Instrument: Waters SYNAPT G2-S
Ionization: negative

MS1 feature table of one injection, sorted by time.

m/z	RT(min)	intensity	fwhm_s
257.137	6.43	3.2e3	17
221.080	6.43	2.8e3	29
145.062	6.43	2.7e3	34
445.181	6.43	2.7e3	20
233.078	6.43	2.4e3	29
505.160	6.43	2.3e3	29
524.209	6.43	1.6e3	25
373.144	6.51	2.7e4	17
389.175	6.51	1.5e4	29
497.229	6.51	1.3e4	17
162.022	6.51	3.3e3	29
441.128	6.51	2.9e3	29
377.212	6.51	2.5e3	22
610.345	6.51	2.4e3	32
463.245	6.51	2.2e3	17
403.190	6.51	1.9e3	41
501.224	6.51	1.8e3	24
479.219	6.57	3.3e4	17
527.203	6.57	3.1e4	15
385.162	6.57	1.5e4	25
523.244	6.57	1.0e4	20
319.187	6.57	1.0e4	29
539.274	6.57	8.3e3	37
429.169	6.57	6.4e3	17
483.250	6.57	5.0e3	29
457.198	6.57	3.7e3	17
225.111	6.57	3.4e3	20
547.204	6.57	3.2e3	24
640.319	6.57	2.4e3	17
229.142	6.57	2.4e3	25
624.327	6.57	2.4e3	25
331.136	6.57	2.1e3	15
269.136	6.57	2.0e3	17
427.153	6.57	2.0e3	25
425.137	6.57	1.8e3	20
333.203	6.57	1.8e3	32
467.219	6.57	1.8e3	25
415.154	6.57	1.7e3	20
259.152	6.57	1.6e3	32
451.149	6.57	1.6e3	29
405.112	6.65	1.0e5	12
193.034	6.65	5.5e4	15
467.184	6.65	4.2e4	20
473.097	6.65	3.5e4	15
505.255	6.65	2.5e4	15
175.024	6.65	2.2e4	29
415.190	6.65	1.8e4	32
113.024	6.65	1.6e4	25
215.127	6.65	5.9e3	12
413.174	6.65	5.4e3	29
366.096	6.65	4.1e3	17
411.196	6.65	3.8e3	20
443.184	6.65	3.5e3	15
481.161	6.65	3.0e3	20
401.175	6.65	2.6e3	15
319.135	6.71	1.5e4	12
441.169	6.71	1.1e4	17
341.119	6.71	6.6e3	15
329.156	6.71	5.0e3	20
643.356	6.71	4.4e3	20
507.213	6.71	4.4e3	20
483.177	6.71	2.4e3	12
581.284	6.71	2.2e3	20
365.118	6.71	2.0e3	15
505.197	6.71	1.9e3	49
465.204	6.71	1.6e3	37
583.299	6.77	3.8e4	15
343.135	6.77	2.2e4	15
427.190	6.77	1.3e4	15
527.239	6.77	1.1e4	15
435.215	6.77	1.0e4	29
411.120	6.77	8.8e3	12
529.255	6.77	6.7e3	24
227.127	6.77	6.6e3	15
413.211	6.77	5.8e3	24
532.302	6.77	5.6e3	32
459.214	6.77	3.5e3	29
167.107	6.77	3.1e3	54
249.109	6.77	2.8e3	15
495.176	6.77	2.7e3	20
405.206	6.77	2.4e3	24
349.196	6.77	2.2e3	15
407.274	6.85	9.0e5	20
481.198	6.85	1.3e4	17
429.204	6.85	7.6e3	49
462.277	6.85	3.4e3	17
467.256	6.85	2.9e3	13
457.199	6.85	2.9e3	17
331.172	6.91	7.2e5	17
613.346	6.91	1.0e5	17
567.305	6.91	8.4e4	17
495.214	6.91	2.2e4	17
469.217	6.91	1.5e4	25
509.266	6.91	1.4e4	20
565.290	6.91	8.9e3	17
446.283	6.91	6.9e3	20
493.234	6.91	5.9e3	20
367.134	6.91	5.9e3	17
511.208	6.91	4.6e3	20
517.195	6.91	3.5e3	22
625.345	6.91	2.1e3	41
455.220	6.91	1.8e3	29
271.152	6.91	1.8e3	37
511.281	6.99	2.5e5	17
417.205	6.99	4.2e4	17
345.150	6.99	3.0e4	17
624.325	6.99	2.4e4	24
509.192	6.99	1.3e4	17
579.266	6.99	1.2e4	22
461.230	6.99	9.7e3	24
439.188	6.99	8.4e3	17
464.292	6.99	6.4e3	24
491.219	6.99	5.2e3	17
415.209	6.99	4.9e3	25
413.135	6.99	4.5e3	13
169.122	6.99	4.1e3	22
463.225	6.99	4.0e3	17
483.212	6.99	2.4e3	29
497.266	6.99	2.2e3	25
405.243	6.99	1.6e3	20
391.191	7.05	3.7e4	20
465.128	7.05	2.1e4	12
528.252	7.05	1.6e4	17
367.153	7.05	8.8e3	22
267.121	7.05	8.7e3	17
229.143	7.05	5.5e3	20
311.164	7.05	5.2e3	40
627.360	7.05	5.1e3	20
495.250	7.05	3.8e3	17
287.607	7.05	3.1e3	20
465.239	7.13	3.0e5	12
471.231	7.13	1.4e4	20
369.149	7.13	8.4e3	20
389.174	7.13	5.7e3	24
539.235	7.13	5.6e3	24
241.141	7.13	4.0e3	15
463.244	7.13	2.6e3	28
431.220	7.13	2.4e3	29
288.615	7.13	1.8e3	33
238.075	7.13	1.8e3	28
405.256	7.19	1.1e4	32
487.243	7.19	5.9e3	17
444.265	7.19	2.6e3	15
489.222	7.19	1.6e3	17
369.167	7.25	1.4e5	15
448.297	7.25	9.4e4	32
607.334	7.25	7.5e3	15
517.287	7.25	3.8e3	33
245.064	7.25	2.3e3	20
446.282	7.33	4.9e5	13
489.259	7.33	1.6e4	20
419.220	7.33	1.0e4	13
511.243	7.33	8.6e3	17
183.138	7.33	7.2e3	20
611.365	7.33	5.0e3	25
495.284	7.33	3.1e3	13
224.059	7.39	5.3e3	28
315.176	7.39	1.8e3	20
447.248	7.39	1.7e3	20
493.270	7.47	6.9e3	17
471.250	7.47	1.9e3	25
413.210	7.52	1.9e4	16
227.126	7.52	1.1e4	16
441.204	7.52	9.8e3	20
453.203	7.52	6.4e3	25
411.194	7.52	4.9e3	36
395.200	7.52	4.6e3	20
481.195	7.52	3.5e3	25
335.182	7.52	3.0e3	16
512.259	7.60	1.2e5	15
471.234	7.60	8.6e3	12
535.244	7.60	5.9e3	20
421.219	7.60	4.6e3	20
315.249	7.80	4.0e3	13
399.194	7.80	2.1e3	20
725.379	7.86	6.0e3	21
283.106	7.93	1.9e3	13
325.179	7.99	4.8e4	31
397.216	7.99	9.8e3	13
288.615	7.99	3.1e3	53
393.164	7.99	2.3e3	31
293.175	8.07	8.6e3	25
579.325	8.19	6.7e3	20
447.230	8.19	4.7e3	15
455.237	8.26	9.7e3	16
449.245	8.40	5.4e4	16
265.145	8.54	2.5e3	109
573.167	8.59	4.0e3	12
343.243	8.79	1.7e3	21
315.249	8.79	1.6e3	12
299.255	9.20	1.6e4	16
367.240	9.20	2.7e3	20
297.239	9.34	1.8e3	25
116.928	9.53	2.7e4	164
117.928	9.53	3.2e3	160
216.852	9.53	2.4e3	37
274.882	9.53	2.2e3	81
194.904	9.53	2.2e3	137
431.185	9.73	1.8e3	40
339.195	9.81	2.0e4	65
238.834	9.81	3.6e3	65
222.839	9.81	2.0e3	63
200.857	9.94	4.0e3	91
100.934	10.00	8.6e3	173
144.923	10.00	6.9e3	132
134.894	10.00	3.6e3	264
355.153	10.14	6.7e4	13
306.819	10.20	1.8e3	65
265.145	10.74	2.3e4	28
383.183	10.74	2.2e4	13
297.149	10.88	1.1e4	53
298.152	11.07	2.2e3	53
484.859	11.67	2.3e3	92
321.170	12.74	3.5e3	28
311.164	13.21	5.5e4	25
309.169	13.21	5.2e3	20
500.833	13.21	2.0e3	117
279.160	13.21	1.7e3	16
248.958	13.27	2.7e4	28
316.943	13.27	1.7e4	20
180.972	13.27	9.2e3	24
332.917	13.27	7.8e3	25
468.887	13.27	7.7e3	20
400.902	13.27	7.4e3	25
552.845	13.27	6.8e3	17
536.872	13.27	6.7e3	20
620.830	13.27	5.9e3	20
484.860	13.27	5.4e3	20
688.815	13.27	5.0e3	17
756.800	13.27	4.8e3	17
264.931	13.27	4.7e3	73
636.804	13.27	4.5e3	20
704.789	13.27	4.1e3	20
379.150	13.27	3.7e3	28
788.747	13.27	3.7e3	20
520.898	13.27	3.6e3	17
416.874	13.27	3.6e3	53
672.842	13.27	3.6e3	17
568.818	13.27	3.4e3	20
720.761	13.27	2.7e3	15
348.889	13.27	2.6e3	73
652.776	13.27	2.4e3	15
804.718	13.27	2.1e3	20
321.206	13.27	1.8e3	20
238.929	13.27	1.7e3	236
112.985	13.33	2.3e4	28
384.928	13.33	1.0e4	17
452.913	13.33	6.8e3	17
604.857	13.33	6.0e3	17
824.785	13.33	3.9e3	17
740.826	13.33	3.1e3	17
588.883	13.33	2.9e3	17
808.812	13.33	1.9e3	17
340.854	13.41	2.1e3	17
130.966	13.47	6.1e3	28
134.865	13.47	2.2e3	20
132.867	13.47	1.9e3	20
194.903	13.47	1.7e3	40
116.928	13.55	3.7e4	16
117.928	13.55	3.7e3	13
200.879	13.55	2.0e3	13
268.865	13.55	1.8e3	13
101.941	13.74	5.5e3	44
190.927	13.74	2.3e3	44
146.937	13.74	1.9e3	44
307.852	13.74	1.7e3	23
145.930	13.80	1.6e4	36
235.923	13.80	7.4e3	39
352.848	13.80	6.4e3	28
151.922	13.80	4.1e3	44
262.855	13.80	2.6e3	28
424.810	13.80	2.2e3	31
207.929	13.80	2.1e3	52
420.833	13.88	3.9e3	36
356.824	13.88	3.2e3	33
195.912	13.94	3.9e3	52
